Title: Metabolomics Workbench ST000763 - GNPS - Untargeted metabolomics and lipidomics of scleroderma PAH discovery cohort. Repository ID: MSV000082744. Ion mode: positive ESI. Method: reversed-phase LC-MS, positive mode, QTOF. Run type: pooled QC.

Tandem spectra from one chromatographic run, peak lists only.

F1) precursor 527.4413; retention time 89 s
[527.4382,999]
[510.3329,36]
[468.2735,46]
[467.1145,46]
[455.1881,46]
[426.1474,44]
[386.2913,88]
[184.0713,73]
[125.1061,78]
[59.0629,196]

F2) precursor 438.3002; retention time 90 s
[438.3020,999]
[318.1877,65]
[317.1826,54]
[239.1486,28]
[100.1123,443]
[83.0884,77]

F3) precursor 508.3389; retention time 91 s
[508.3355,999]
[497.3414,24]
[459.2451,23]
[426.2083,152]
[184.0747,123]
[104.1086,35]

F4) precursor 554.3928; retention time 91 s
[554.3918,103]
[496.3403,999]
[478.3293,69]
[184.0729,167]

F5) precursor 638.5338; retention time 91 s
[638.5288,999]
[578.3670,78]
[560.3809,35]
[534.3078,32]
[534.2857,163]
[518.3166,38]
[496.3398,66]
[300.2885,47]
[184.0708,80]
[100.1124,150]

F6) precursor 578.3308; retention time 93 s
[578.3335,999]
[561.2762,78]
[534.2833,38]
[520.3420,169]
[520.3189,181]
[518.3015,38]
[502.3408,37]
[184.0801,78]
[146.9698,50]
[104.1046,63]

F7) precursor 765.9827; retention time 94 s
[765.9896,149]
[519.3314,44]
[518.3230,999]
[459.2514,249]

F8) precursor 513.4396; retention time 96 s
[496.3934,392]
[409.1550,82]
[328.2047,999]
[327.2014,843]
[239.1520,47]
[178.1169,56]
[177.1117,151]
[134.0897,113]
[133.0855,282]
[89.0605,209]

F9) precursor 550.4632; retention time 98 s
[550.4678,999]
[533.7894,53]
[533.2902,540]
[413.2030,74]
[237.1631,121]
[235.1548,56]
[184.0729,247]
[133.0656,54]
[119.0863,233]
[100.1133,116]

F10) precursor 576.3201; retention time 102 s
[576.3212,845]
[477.2167,904]
[435.1686,999]
[379.1078,109]
[229.0020,345]
[183.0412,114]
[165.0297,41]
[100.1134,126]

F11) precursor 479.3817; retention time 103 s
[462.3583,141]
[462.1889,999]
[437.2040,154]
[437.1733,756]
[436.1638,137]
[434.1572,102]
[231.0239,199]
[231.0075,149]
[230.0057,199]
[229.0023,280]

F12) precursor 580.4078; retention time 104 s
[580.4088,124]
[522.3552,999]
[504.3449,68]
[184.0726,120]

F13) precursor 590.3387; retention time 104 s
[590.3350,591]
[491.2308,451]
[435.1691,999]
[379.1074,98]
[229.0027,290]
[183.0406,95]
[165.0303,35]
[100.1130,49]

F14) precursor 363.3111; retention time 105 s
[346.0131,736]
[302.0127,115]
[281.1709,332]
[251.0457,314]
[242.9485,999]
[195.1265,415]
[150.0624,323]
[133.0907,609]
[98.9756,263]
[84.0803,242]

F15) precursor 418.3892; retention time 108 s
[418.3861,999]
[358.1841,24]
[358.1719,40]
[345.2123,106]
[319.2047,30]
[319.1726,30]
[195.1047,35]
[100.1131,570]
[83.0890,55]
[55.0564,25]

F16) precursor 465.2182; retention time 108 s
[465.2169,245]
[331.1507,459]
[281.1125,126]
[259.0105,146]
[237.1573,167]
[235.1459,999]
[220.1277,524]
[213.0548,116]
[197.0781,141]
[129.0727,86]

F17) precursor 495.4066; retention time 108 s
[495.3995,999]
[477.4020,578]
[477.3823,161]
[459.3757,439]
[453.1830,122]
[441.3717,401]
[435.1682,669]
[431.3918,238]
[393.2348,152]
[229.0049,87]

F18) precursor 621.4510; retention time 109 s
[561.4172,37]
[522.3539,999]
[522.2505,58]
[504.3470,58]
[466.1837,171]
[465.1797,91]
[341.1846,42]
[319.1944,59]
[259.0127,48]
[184.0740,90]

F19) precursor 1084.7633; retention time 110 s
[1084.7717,484]
[560.3026,58]
[544.3365,999]
[532.3386,39]
[485.2589,82]

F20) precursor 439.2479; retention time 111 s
[439.2495,290]
[379.2146,164]
[320.1964,30]
[319.1959,999]
[263.1302,33]
[207.1015,43]
[135.0781,33]

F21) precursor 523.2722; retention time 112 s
[523.2686,999]
[505.3516,193]
[463.2126,33]
[319.1960,83]
[258.1181,37]
[185.0755,203]
[184.0745,761]
[105.1124,32]
[104.1085,251]
[59.0633,174]

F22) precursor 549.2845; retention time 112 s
[549.2901,999]
[532.2826,97]
[490.2459,81]
[437.1990,66]
[435.1708,23]
[412.1713,15]
[184.0732,25]
[119.0880,30]
[104.1048,13]
[59.0634,131]

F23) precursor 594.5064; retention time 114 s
[594.5068,999]
[577.4850,64]
[576.4638,94]
[559.4736,415]
[541.4557,53]
[511.3673,55]
[497.0937,301]
[439.1840,53]
[184.0731,913]
[100.1126,282]

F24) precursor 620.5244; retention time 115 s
[620.5264,83]
[521.2422,203]
[465.1809,999]
[409.1161,80]
[259.0127,177]
[213.0520,99]
[184.0725,71]
[100.1119,51]

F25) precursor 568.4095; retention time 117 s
[568.4078,140]
[510.3563,999]
[492.3444,72]
[184.0736,122]

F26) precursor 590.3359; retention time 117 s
[590.3336,822]
[491.2312,188]
[435.1682,999]
[379.1067,70]
[229.0018,245]
[183.0403,74]
[100.1122,55]

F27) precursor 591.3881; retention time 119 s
[591.3816,999]
[533.3404,40]
[492.2337,67]
[436.1740,273]
[435.1698,129]
[229.0020,76]
[183.0409,23]
[101.1105,23]
[100.1126,24]
[59.0631,31]

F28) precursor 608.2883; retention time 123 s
[608.2917,999]
[591.4569,36]
[573.4556,21]
[548.3048,40]
[509.1873,26]
[492.2789,25]
[465.1811,43]
[445.2010,28]
[104.1096,11]
[100.1131,135]

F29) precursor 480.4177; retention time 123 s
[463.1251,530]
[445.1161,253]
[371.1010,514]
[355.0734,262]
[297.0825,615]
[281.0519,999]
[266.9941,251]
[223.0635,756]
[207.0303,477]
[149.0426,211]

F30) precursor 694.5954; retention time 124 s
[694.5947,999]
[634.4522,172]
[579.5321,502]
[577.4927,45]
[532.3332,29]
[184.0726,705]
[100.1126,203]

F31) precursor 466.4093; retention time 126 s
[466.4096,999]
[449.3676,283]
[431.3487,254]
[413.3426,119]
[403.3524,113]
[393.0826,86]
[389.3536,49]
[239.1491,215]
[189.1643,40]
[89.0610,35]

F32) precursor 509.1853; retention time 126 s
[509.1837,999]
[492.2286,158]
[453.1229,214]
[436.1687,68]
[397.0595,86]
[380.0967,120]
[378.0909,60]
[279.1155,48]
[223.0548,78]
[175.0134,51]

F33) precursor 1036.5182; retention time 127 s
[1036.5115,311]
[548.2996,388]
[531.2747,999]
[411.1802,35]
[397.2014,59]
[119.0863,40]

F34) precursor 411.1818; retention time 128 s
[411.1843,999]
[351.2069,257]
[310.1707,709]
[309.1689,193]
[215.0998,120]
[133.0678,528]
[105.0739,28]

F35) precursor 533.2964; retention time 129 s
[474.2863,179]
[474.2657,287]
[413.1878,188]
[399.2145,222]
[309.1257,147]
[237.1609,136]
[134.0697,208]
[133.0636,174]
[120.0902,453]
[119.0856,999]

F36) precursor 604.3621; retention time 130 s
[604.3651,999]
[546.3548,114]
[531.2816,46]
[531.2448,12]
[487.2782,45]
[435.1736,61]
[341.3065,31]
[263.1282,8]
[228.9945,13]
[74.0982,112]

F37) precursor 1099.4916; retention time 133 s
[1099.4930,321]
[569.2321,999]

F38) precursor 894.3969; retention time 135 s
[894.3975,999]
[656.1694,30]
[638.1601,739]
[594.1674,138]
[521.1237,31]

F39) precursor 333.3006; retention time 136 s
[333.2960,999]
[316.2557,343]
[250.1183,204]
[242.1789,300]
[220.1277,573]
[98.9870,192]
[83.0873,59]

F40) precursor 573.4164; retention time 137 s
[554.3141,311]
[513.2431,150]
[513.2111,150]
[487.2866,364]
[453.1825,999]
[453.1616,311]
[429.1857,137]
[88.0765,31]

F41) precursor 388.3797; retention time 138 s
[388.3807,769]
[371.3247,33]
[371.3035,37]
[371.2276,32]
[259.1882,45]
[129.0542,50]
[100.1133,999]
[83.0858,105]

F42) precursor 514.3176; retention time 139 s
[514.3183,999]
[473.0770,30]
[473.0499,15]
[415.2097,174]
[359.0476,26]
[135.0832,83]
[119.0950,15]
[119.0833,60]
[115.0554,15]
[100.1125,175]

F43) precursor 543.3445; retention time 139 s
[543.3444,999]
[513.8006,82]
[506.3609,213]
[506.2934,75]
[395.1732,52]
[341.3073,65]
[329.2053,77]
[328.2034,45]
[104.1073,46]
[59.0620,64]

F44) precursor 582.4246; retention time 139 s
[582.4273,111]
[524.3718,999]
[506.3594,65]
[184.0733,110]

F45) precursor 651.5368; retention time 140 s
[651.5307,675]
[649.3782,30]
[634.3539,36]
[185.0762,213]
[184.0730,999]
[59.0626,47]

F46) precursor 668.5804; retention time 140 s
[668.5845,999]
[651.3226,433]
[608.4725,40]
[608.4203,38]
[595.2715,47]
[526.3524,49]
[525.3799,88]
[219.1721,59]
[184.0750,59]
[100.1117,167]

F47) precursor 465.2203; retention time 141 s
[331.1490,839]
[281.1149,177]
[251.1415,75]
[237.1679,199]
[235.1469,999]
[225.0647,71]
[223.1486,255]
[220.1263,417]
[208.1161,34]
[197.0770,82]

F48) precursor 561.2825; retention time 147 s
[561.2878,999]
[525.4722,13]
[501.1708,58]
[501.1187,19]
[487.2758,6]
[479.2010,50]
[478.0186,13]
[455.1353,18]
[441.1543,72]
[59.0619,123]

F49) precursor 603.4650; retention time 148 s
[603.4688,681]
[434.1569,142]
[433.1507,52]
[321.2108,999]
[101.1094,36]
[100.1122,50]

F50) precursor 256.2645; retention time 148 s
[256.2649,999]
[239.1534,107]
[239.1357,200]
[239.1239,116]
[163.0763,282]
[154.9816,149]
[127.0874,111]
[113.9513,96]
[105.0345,92]
[85.0428,102]

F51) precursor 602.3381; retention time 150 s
[602.3380,999]
[542.2444,14]
[541.2188,63]
[541.1924,15]
[482.2025,16]
[433.1566,392]
[377.0930,65]
[321.0261,22]
[244.9990,29]
[100.1127,100]

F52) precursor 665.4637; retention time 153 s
[665.4628,999]
[659.3138,42]
[655.3442,42]
[638.3135,108]
[637.3088,159]
[561.2357,48]
[555.2416,99]
[553.2552,158]
[443.2848,64]
[100.1133,335]

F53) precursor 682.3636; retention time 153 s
[682.3635,999]
[637.3043,209]
[581.2440,116]
[525.1815,26]
[393.0841,10]

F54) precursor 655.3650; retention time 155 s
[638.3088,999]
[637.3067,48]
[582.2471,378]
[581.2438,89]
[526.1846,113]
[525.1807,44]

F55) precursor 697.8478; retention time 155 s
[697.8539,61]
[660.2978,30]
[659.2889,516]
[638.3120,233]
[637.3048,999]
[582.2436,40]
[581.2463,267]
[525.1817,85]
[100.1127,34]

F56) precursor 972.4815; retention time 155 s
[972.4808,186]
[654.3314,269]
[637.3065,999]
[581.2438,146]

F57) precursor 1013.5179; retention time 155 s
[1013.5209,260]
[974.9309,48]
[736.4109,837]
[654.3311,202]
[637.3054,999]
[581.2437,119]

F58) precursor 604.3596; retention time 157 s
[604.3596,999]
[119.0924,24]
[74.0984,215]

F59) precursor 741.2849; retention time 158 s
[741.2944,999]
[659.2809,998]

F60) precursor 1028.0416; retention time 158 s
[1028.0409,326]
[737.4205,399]
[736.4152,773]
[736.3770,58]
[683.3652,425]
[682.3628,999]
[659.2896,109]
[637.3058,155]

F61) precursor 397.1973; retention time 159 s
[397.2017,999]
[315.2290,123]
[263.1302,137]
[135.0800,22]
[133.0653,97]
[119.0847,708]
[115.0590,37]

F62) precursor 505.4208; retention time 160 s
[505.4274,999]
[488.2453,114]
[488.2272,475]
[487.4126,186]
[445.3220,89]
[445.1760,89]
[432.1768,117]
[422.2568,87]
[422.2104,87]
[325.2051,127]

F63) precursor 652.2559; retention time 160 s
[643.3275,31]
[637.3041,51]
[635.3207,82]
[635.2895,999]
[579.2220,82]

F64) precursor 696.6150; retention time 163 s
[696.6122,999]
[636.4548,58]
[581.5434,10]
[579.5118,9]
[317.2698,22]
[309.2768,17]
[281.2477,20]
[100.1129,166]
[83.0870,9]
[59.0636,16]

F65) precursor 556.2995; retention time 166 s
[539.2552,999]
[483.1950,157]
[371.2273,63]
[253.1248,34]
[231.0805,63]
[175.0139,51]
[159.0811,182]
[100.1123,418]

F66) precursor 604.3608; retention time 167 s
[604.3651,999]
[559.2871,20]
[531.2823,102]
[531.2648,40]
[324.2780,15]
[323.2723,15]
[199.0239,12]
[119.0876,43]
[118.1230,12]
[74.0991,218]

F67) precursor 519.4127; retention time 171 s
[519.4060,999]
[501.4065,75]
[461.3604,72]
[437.1878,117]
[420.2092,92]
[267.2309,18]
[239.1610,139]
[129.0992,43]
[100.1084,34]
[59.0616,72]

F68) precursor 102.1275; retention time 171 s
[102.1293,999]
[74.0979,63]
[60.0848,176]
[60.0474,934]
[58.0683,81]

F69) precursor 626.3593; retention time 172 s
[624.3931,55]
[539.2563,999]
[483.2224,38]
[483.1920,74]
[231.0762,66]
[175.0163,40]
[159.0802,146]
[107.0459,51]
[88.1133,803]
[88.0763,373]

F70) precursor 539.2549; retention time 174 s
[539.2578,999]
[483.1616,114]
[330.9379,40]
[253.1163,59]
[231.0714,67]
[175.0127,122]
[159.0811,198]
[145.0694,36]
[131.0874,8]
[107.0495,65]

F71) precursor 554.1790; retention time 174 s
[554.1782,188]
[537.1654,85]
[537.1389,43]
[371.1020,999]
[355.0678,719]
[341.0101,67]
[281.0505,222]
[266.9999,291]
[223.0650,215]
[207.0315,104]

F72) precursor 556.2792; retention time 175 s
[556.2786,113]
[539.2509,999]
[483.1892,124]
[373.1028,307]
[372.1060,154]
[371.1030,227]
[357.0688,257]
[231.0791,83]
[175.0133,80]
[159.0804,193]

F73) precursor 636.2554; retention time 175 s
[636.2517,999]
[537.2128,289]
[481.1634,267]
[356.2148,52]
[211.0209,60]
[100.1142,372]
[83.0839,57]

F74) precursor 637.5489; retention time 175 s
[637.5427,402]
[581.2452,999]
[577.3386,102]
[538.2605,81]
[525.1743,271]
[482.1530,226]
[469.1242,98]
[393.0840,120]
[211.0193,81]
[100.1126,96]

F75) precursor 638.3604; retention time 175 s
[638.3597,999]
[582.2427,26]
[553.2438,11]
[539.2516,89]
[526.1799,13]
[483.2002,17]
[483.1480,17]
[159.0797,17]
[100.1129,127]
[83.0868,13]

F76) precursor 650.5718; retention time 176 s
[650.5699,999]
[618.4773,94]
[590.4086,77]
[563.4121,30]
[475.3998,55]
[370.1933,748]
[352.1887,197]
[334.1784,69]
[184.0752,308]
[100.1115,181]

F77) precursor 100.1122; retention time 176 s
[100.1147,579]
[83.0876,705]
[55.0576,999]
[53.0419,41]

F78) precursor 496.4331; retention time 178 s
[478.3353,308]
[461.3859,654]
[411.3210,760]
[355.3109,265]
[283.1761,631]
[184.0714,999]
[184.0614,191]
[104.1141,383]
[100.1135,502]
[86.0954,196]

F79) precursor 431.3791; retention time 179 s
[431.3815,999]
[414.3172,356]
[283.0151,221]
[244.1880,581]
[209.1784,126]
[173.1287,58]

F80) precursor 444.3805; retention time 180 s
[444.3767,999]
[427.2979,158]
[324.2258,46]
[217.9604,113]
[88.0756,36]
[59.0627,391]

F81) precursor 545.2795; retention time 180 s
[545.2775,499]
[435.2205,37]
[435.1668,999]
[379.1059,129]
[229.0040,377]
[183.0415,261]
[165.0343,44]
[144.9446,32]

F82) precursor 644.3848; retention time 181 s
[644.3822,669]
[545.2839,722]
[459.2840,61]
[435.1700,999]
[379.1039,52]
[229.0004,210]
[183.0425,65]
[165.0346,73]
[133.0701,39]
[119.0864,59]

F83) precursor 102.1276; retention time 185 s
[102.1295,966]
[74.0976,74]
[60.0850,142]
[60.0475,999]
[58.0688,87]

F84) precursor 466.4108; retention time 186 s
[466.4057,675]
[449.3903,761]
[449.3734,144]
[449.2722,299]
[431.2600,999]
[406.2504,472]
[406.2339,853]
[405.2278,479]
[324.2192,254]
[253.2508,140]

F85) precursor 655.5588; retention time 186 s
[655.5608,291]
[638.3546,207]
[638.3130,999]
[582.2515,340]
[581.2457,80]
[526.1839,92]
[337.0249,32]
[59.0627,54]

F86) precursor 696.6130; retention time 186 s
[696.6096,925]
[636.4500,62]
[635.4465,34]
[352.3139,999]
[351.3079,845]
[350.2962,31]
[100.1135,95]

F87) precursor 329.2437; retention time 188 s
[329.2413,999]
[269.1978,15]
[252.9971,88]
[250.9966,74]
[176.9954,17]
[176.9886,24]
[176.9832,8]
[174.9938,92]
[143.0810,7]
[98.9851,201]

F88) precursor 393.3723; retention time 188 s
[393.3719,219]
[352.3126,999]
[351.3147,396]
[281.1553,62]
[264.1743,60]
[237.1513,85]
[151.0304,204]
[150.0274,267]
[149.0203,247]
[100.1173,74]

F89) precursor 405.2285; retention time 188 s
[405.2269,999]
[345.2216,204]
[323.2367,315]

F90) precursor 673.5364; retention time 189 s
[673.5332,706]
[389.2609,70]
[367.2827,166]
[329.2437,999]

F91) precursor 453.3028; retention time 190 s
[435.2971,46]
[435.2800,282]
[435.2639,69]
[327.2896,999]
[85.0987,31]

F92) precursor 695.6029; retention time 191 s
[695.5957,246]
[635.4515,74]
[580.5453,90]
[351.3091,999]
[350.3105,35]

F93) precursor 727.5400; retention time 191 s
[727.5347,85]
[667.5225,999]
[607.4971,106]
[443.2711,202]
[383.2499,65]
[323.2266,94]
[309.2126,145]

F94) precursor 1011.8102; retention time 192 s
[1011.8145,899]
[951.8133,35]
[951.7134,83]
[727.5433,120]
[667.5151,999]
[653.5051,39]
[635.4788,35]
[383.2513,42]
[309.2097,40]

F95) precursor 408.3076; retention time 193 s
[408.3089,942]
[391.2852,546]
[362.3046,282]
[279.1567,114]
[266.1705,252]
[250.1796,877]
[221.1761,818]
[167.0325,148]
[149.0239,999]
[81.0198,134]

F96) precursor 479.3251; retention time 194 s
[479.3258,999]
[443.3433,42]
[443.3270,14]
[443.2762,35]
[419.2251,103]
[359.0170,25]
[309.2131,47]
[88.1112,49]
[88.0787,38]
[59.0634,202]

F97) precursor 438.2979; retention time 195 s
[438.2972,316]
[421.2720,999]
[169.0252,815]
[112.9994,163]

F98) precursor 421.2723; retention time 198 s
[421.2693,477]
[338.9739,132]
[326.0413,179]
[322.2005,192]
[300.9891,200]
[257.0044,442]
[240.9842,99]
[198.9585,196]
[169.0255,999]
[113.0047,226]

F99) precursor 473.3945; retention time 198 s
[413.2661,412]
[413.2499,464]
[413.2317,927]
[353.2428,429]
[133.1475,263]
[88.1132,262]
[88.0771,999]
[59.0663,663]
[59.0607,487]

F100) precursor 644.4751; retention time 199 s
[644.4824,999]
[627.4537,89]
[545.2961,382]
[459.2933,76]
[459.2705,101]
[411.2167,41]
[220.1780,45]
[177.0899,144]
[119.0852,55]
[100.1135,138]
